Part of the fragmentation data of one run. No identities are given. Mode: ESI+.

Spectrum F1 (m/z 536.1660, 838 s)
# above 30% of base peak
299.0622	167.0557	149.0451
# 10-30%
281.0516	91.0575	73.0472
# below 10%
344.9769	239.0955	415.0375	359.0291	223.0640	221.0848	225.0433	283.0311

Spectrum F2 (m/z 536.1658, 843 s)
# above 30% of base peak
299.0621	167.0556	149.0451
# 10-30%
281.0514	91.0575	73.0472	344.9770
# below 10%
239.0951	415.0377	223.0638	359.0287	221.0847	283.0309	225.0434

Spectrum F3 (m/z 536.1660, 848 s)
# above 30% of base peak
299.0621	167.0557	149.0451
# 10-30%
281.0515	91.0575	73.0472
# below 10%
344.9763	239.0950	359.0294	223.0644	415.0398	225.0435	221.0856	283.0316	503.1076	341.0171

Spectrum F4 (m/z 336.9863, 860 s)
# above 30% of base peak
104.9925	186.9957
# 10-30%
172.9800
# below 10%
90.9768	254.9832	268.9991

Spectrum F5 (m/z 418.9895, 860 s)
# above 30% of base peak
104.9924	186.9957
# 10-30%
172.9798	268.9985	254.9833
# below 10%
90.9769	284.2124	214.0372	127.9453

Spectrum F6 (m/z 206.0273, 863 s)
# above 30% of base peak
115.9642
# 10-30%
133.9748	165.9913
# below 10%
184.0018	143.0363	156.9909	142.0351	116.9720

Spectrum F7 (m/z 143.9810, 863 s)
# above 30% of base peak
79.0182	88.0234
# 10-30%
70.0130	120.9651	80.0162
# below 10%
91.0280	56.9654	102.9545	89.0213	82.0226	61.9282	61.0078	60.0449	100.0330

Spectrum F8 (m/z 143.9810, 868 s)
# above 30% of base peak
79.0182	70.0130
# 10-30%
88.0233	91.0279	56.9654
# below 10%
80.0161	120.9650	71.0109	61.0078	89.0213	100.0332	82.0227

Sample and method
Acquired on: Q Exactive
Preparation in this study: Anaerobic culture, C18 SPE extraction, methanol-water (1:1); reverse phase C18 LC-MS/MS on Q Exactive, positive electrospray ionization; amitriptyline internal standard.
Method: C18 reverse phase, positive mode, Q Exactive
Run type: pooled QC
Dataset: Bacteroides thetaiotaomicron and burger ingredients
